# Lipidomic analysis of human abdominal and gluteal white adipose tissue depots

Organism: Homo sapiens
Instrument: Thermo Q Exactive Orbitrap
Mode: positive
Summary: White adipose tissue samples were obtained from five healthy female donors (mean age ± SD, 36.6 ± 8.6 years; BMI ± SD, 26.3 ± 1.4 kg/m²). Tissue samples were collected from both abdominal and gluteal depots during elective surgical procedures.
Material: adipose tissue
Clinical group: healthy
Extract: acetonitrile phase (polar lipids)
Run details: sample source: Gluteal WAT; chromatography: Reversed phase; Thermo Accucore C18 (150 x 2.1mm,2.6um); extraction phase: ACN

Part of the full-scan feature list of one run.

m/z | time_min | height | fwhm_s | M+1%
891.6562 | 15.15 | 1.5e5 | 24 | 53
661.5397 | 15.15 | 1.3e5 | 30 | 52
657.5870 | 15.15 | 8.1e4 | 78 | -
959.6433 | 15.15 | 6.8e4 | 16 | -
370.2959 | 15.15 | 5.1e4 | 57 | -
852.6872 | 15.19 | 7.2e4 | 21 | -
640.8356 | 15.19 | 5.7e4 | 24 | -
783.5746 | 15.19 | 5.1e4 | 24 | -
626.5376 | 15.19 | 4.7e4 | 16 | -
453.8627 | 15.19 | 4.6e4 | 27 | -
252.0508 | 15.19 | 4.6e4 | 27 | -
619.5290 | 15.24 | 2.2e5 | 13 | -
665.5523 | 15.24 | 1.4e5 | 11 | -
353.2692 | 15.24 | 5.4e4 | 56 | -
492.8857 | 15.24 | 5.4e4 | 83 | -
270.2149 | 15.24 | 5.1e4 | 27 | -
798.6838 | 15.28 | 1.1e5 | 11 | -
820.6661 | 15.28 | 9.4e4 | 11 | -
494.8313 | 15.28 | 6.1e4 | 250 | -
483.9826 | 15.33 | 6.2e4 | 81 | -
426.2192 | 15.33 | 4.5e4 | 19 | -
648.6309 | 15.37 | 1.2e5 | 13 | -
713.5710 | 15.37 | 8.3e4 | 21 | -
550.4183 | 15.37 | 5.5e4 | 21 | -
299.2224 | 15.37 | 4.8e4 | 65 | -
841.7199 | 15.41 | 1.4e5 | 32 | 55
708.6156 | 15.41 | 9.5e4 | 32 | -
270.3163 | 15.41 | 5.4e4 | 38 | -
682.6005 | 15.50 | 1.4e5 | 57 | 51
593.9454 | 15.50 | 5.4e4 | 62 | -
567.8937 | 15.50 | 5.3e4 | 21 | -
537.5731 | 15.55 | 1.7e5 | 13 | -
687.5551 | 15.55 | 1.1e5 | 40 | -
374.0639 | 15.55 | 5.9e4 | 260 | -
295.2126 | 15.55 | 5.5e4 | 27 | -
698.5945 | 15.59 | 4.7e4 | 32 | -
267.1586 | 15.59 | 4.6e4 | 22 | -
582.8643 | 15.64 | 4.9e4 | 19 | -
906.8273 | 15.64 | 4.6e4 | 46 | -
340.3946 | 15.68 | 5.5e4 | 140 | -
314.2779 | 15.68 | 5.2e4 | 22 | -
787.5401 | 15.73 | 3.5e5 | 13 | 48
782.5854 | 15.73 | 3.2e5 | 13 | 44
656.5837 | 15.73 | 1.8e5 | 65 | -
483.6481 | 15.73 | 7.5e4 | 191 | -
626.5374 | 15.73 | 5.1e4 | 19 | -
575.1268 | 15.73 | 4.7e4 | 35 | -
550.4185 | 15.73 | 4.5e4 | 35 | -
622.6149 | 15.77 | 1.4e5 | 11 | -
648.6312 | 15.77 | 1.2e5 | 11 | -
973.6589 | 15.77 | 1.0e5 | 24 | 56
692.6571 | 15.77 | 9.1e4 | 11 | -
278.8940 | 15.77 | 4.0e4 | 35 | -
644.5971 | 15.82 | 1.1e5 | 11 | -
1041.6464 | 15.82 | 6.4e4 | 16 | -
895.6433 | 15.82 | 5.7e4 | 13 | -
271.1896 | 15.82 | 5.0e4 | 75 | -
481.2851 | 15.82 | 5.0e4 | 35 | -
333.3353 | 15.82 | 4.5e4 | 27 | -
905.6706 | 15.86 | 2.3e5 | 27 | 55
815.7825 | 15.86 | 6.9e4 | 13 | -
878.8179 | 15.86 | 5.5e4 | 51 | -
812.7013 | 15.91 | 2.2e5 | 11 | -
834.6813 | 15.91 | 1.4e5 | 11 | -
385.1790 | 15.91 | 1.2e5 | 953 | -
330.2645 | 15.91 | 6.4e4 | 241 | -
476.3090 | 15.91 | 6.0e4 | 97 | -
457.2750 | 15.91 | 5.5e4 | 222 | -
623.3053 | 15.95 | 6.7e4 | 394 | -
541.4519 | 15.95 | 5.2e4 | 59 | -
592.5426 | 15.95 | 4.8e4 | 13 | -
696.6153 | 16.00 | 5.7e4 | 22 | -
562.8194 | 16.00 | 4.7e4 | 27 | -
283.2270 | 16.04 | 5.0e4 | 56 | -
851.6990 | 16.09 | 6.8e4 | 35 | -
829.7179 | 16.13 | 5.2e5 | 46 | 54
453.1670 | 16.13 | 5.2e4 | 203 | -
470.3337 | 16.13 | 4.8e4 | 30 | -
370.2959 | 16.13 | 4.7e4 | 27 | -
415.1067 | 16.18 | 5.0e4 | 67 | -
270.3162 | 16.18 | 4.8e4 | 62 | -
549.9192 | 16.18 | 4.8e4 | 21 | -
880.7611 | 16.18 | 4.7e4 | 27 | -
637.9719 | 16.18 | 4.6e4 | 35 | -
363.2290 | 16.18 | 4.4e4 | 48 | -
980.2808 | 16.22 | 3.7e5 | 13 | 87
721.6128 | 16.22 | 3.7e5 | 11 | 42
743.5952 | 16.22 | 2.2e5 | 13 | -
299.2224 | 16.26 | 5.3e4 | 29 | -
357.1477 | 16.31 | 3.3e5 | 1017 | -
353.2692 | 16.31 | 5.5e4 | 150 | -
575.1264 | 16.31 | 5.0e4 | 22 | -
526.3628 | 16.31 | 4.9e4 | 27 | -
314.2779 | 16.31 | 4.5e4 | 64 | -
453.8628 | 16.31 | 4.4e4 | 24 | -
688.5233 | 16.31 | 4.1e4 | 27 | -
343.1321 | 16.36 | 1.5e5 | 1017 | -
582.8643 | 16.40 | 4.3e4 | 30 | -
255.9787 | 16.44 | 5.0e4 | 30 | -
306.2432 | 16.44 | 4.5e4 | 27 | -
341.2330 | 16.44 | 4.5e4 | 46 | -
684.6151 | 16.49 | 1.5e5 | 40 | 44
689.5709 | 16.49 | 1.1e5 | 35 | -
845.8016 | 16.54 | 5.3e4 | 48 | -
710.6310 | 16.58 | 1.9e5 | 35 | 42
736.6468 | 16.58 | 1.7e5 | 27 | 54
741.6025 | 16.58 | 1.6e5 | 27 | 44
647.5601 | 16.62 | 1.5e5 | 13 | -
715.5866 | 16.62 | 1.2e5 | 38 | 54
890.7829 | 16.62 | 9.0e4 | 134 | 68
895.7387 | 16.62 | 7.1e4 | 40 | -
793.6334 | 16.62 | 6.9e4 | 11 | -
299.2224 | 16.62 | 4.9e4 | 19 | -
426.2194 | 16.62 | 4.7e4 | 30 | -
698.5950 | 16.62 | 4.2e4 | 51 | -
404.3016 | 16.67 | 5.8e4 | 290 | -
402.3588 | 16.67 | 5.2e4 | 40 | -
626.5376 | 16.67 | 5.1e4 | 56 | -
481.2851 | 16.67 | 5.1e4 | 30 | -
269.1754 | 16.71 | 4.3e4 | 35 | -
578.3751 | 16.71 | 4.2e4 | 27 | -
762.6622 | 16.76 | 9.2e4 | 35 | -
767.6179 | 16.76 | 8.4e4 | 29 | -
464.8955 | 16.76 | 7.1e4 | 843 | -
271.1895 | 16.80 | 5.1e4 | 123 | -
654.5689 | 16.80 | 4.3e4 | 29 | -
784.5869 | 16.85 | 4.1e4 | 13 | -
541.4519 | 16.89 | 5.7e4 | 99 | -
565.6043 | 16.94 | 1.9e5 | 14 | -
587.5858 | 16.94 | 6.9e4 | 11 | -
479.1076 | 16.98 | 5.7e4 | 206 | -
483.3428 | 16.98 | 5.6e4 | 56 | -
650.6465 | 17.03 | 1.2e5 | 13 | -
672.6283 | 17.03 | 1.1e5 | 11 | -
453.8631 | 17.03 | 4.6e4 | 24 | -
1055.3008 | 17.07 | 3.2e5 | 13 | 92
1054.3001 | 17.07 | 3.0e5 | 13 | -
737.5754 | 17.07 | 2.2e5 | 11 | -
732.6188 | 17.07 | 1.6e5 | 13 | -
724.6465 | 17.07 | 6.8e4 | 35 | -
848.7713 | 17.07 | 4.3e4 | 43 | -
729.6019 | 17.12 | 5.2e4 | 27 | -
432.3331 | 17.12 | 4.6e4 | 75 | -
550.4187 | 17.12 | 4.5e4 | 27 | -
629.5553 | 17.16 | 4.9e4 | 13 | -
284.9941 | 17.16 | 4.3e4 | 38 | -
869.7230 | 17.16 | 4.2e4 | 22 | -
744.6543 | 17.21 | 9.0e4 | 11 | -
571.9326 | 17.21 | 5.2e4 | 56 | -
880.7606 | 17.21 | 4.9e4 | 48 | -
478.1797 | 17.21 | 4.7e4 | 29 | -
878.8182 | 17.21 | 4.7e4 | 43 | -
843.7389 | 17.25 | 5.5e4 | 13 | -
712.6832 | 17.25 | 5.2e4 | 11 | -
643.8368 | 17.25 | 4.3e4 | 24 | -
270.2149 | 17.29 | 5.2e4 | 145 | -
341.2330 | 17.29 | 5.0e4 | 27 | -
659.5161 | 17.29 | 4.8e4 | 38 | -
375.3229 | 17.29 | 4.2e4 | 19 | -
834.2415 | 17.34 | 4.8e4 | 38 | -
301.2937 | 17.34 | 4.2e4 | 13 | -
426.2193 | 17.38 | 4.6e4 | 21 | -
450.3589 | 17.43 | 5.3e4 | 21 | -
584.5264 | 17.43 | 3.8e4 | 30 | -
738.6621 | 17.47 | 2.6e5 | 27 | 49
743.6175 | 17.47 | 2.3e5 | 27 | 45
895.7399 | 17.47 | 5.9e4 | 24 | -
582.8640 | 17.47 | 5.4e4 | 54 | -
790.6938 | 17.52 | 2.6e5 | 38 | 54
795.6492 | 17.52 | 2.4e5 | 35 | 52
269.1754 | 17.52 | 4.6e4 | 19 | -
504.3216 | 17.52 | 4.3e4 | 56 | -
626.5376 | 17.56 | 5.3e4 | 30 | -
415.1067 | 17.56 | 5.1e4 | 22 | -
363.1724 | 17.56 | 4.9e4 | 16 | -
575.1264 | 17.56 | 4.4e4 | 22 | -
601.4722 | 17.56 | 4.4e4 | 24 | -
764.6780 | 17.61 | 3.1e5 | 32 | 58
769.6334 | 17.61 | 2.9e5 | 30 | 48
712.6464 | 17.61 | 2.0e5 | 27 | 48
821.6649 | 17.61 | 1.8e5 | 30 | 56
717.6019 | 17.61 | 1.7e5 | 24 | 43
425.1354 | 17.61 | 1.5e5 | 931 | -
818.7193 | 17.61 | 6.1e4 | 30 | -
896.7983 | 17.61 | 5.1e4 | 115 | -
340.3946 | 17.61 | 4.9e4 | 22 | -
698.5948 | 17.61 | 4.3e4 | 62 | -
575.8488 | 17.65 | 4.8e4 | 145 | -
282.2798 | 17.70 | 4.0e4 | 38 | -
847.6807 | 17.74 | 1.2e5 | 27 | 69
836.7342 | 17.74 | 7.7e4 | 303 | -
766.6868 | 17.74 | 7.3e4 | 24 | -
796.7388 | 17.74 | 5.8e4 | 19 | -
891.7860 | 17.74 | 5.3e4 | 27 | -
314.2779 | 17.74 | 5.0e4 | 30 | -
483.3429 | 17.74 | 5.0e4 | 40 | -
538.3992 | 17.74 | 4.8e4 | 19 | -
670.5637 | 17.74 | 4.6e4 | 48 | -
654.5684 | 17.74 | 4.5e4 | 32 | -
476.9070 | 17.74 | 4.4e4 | 24 | -
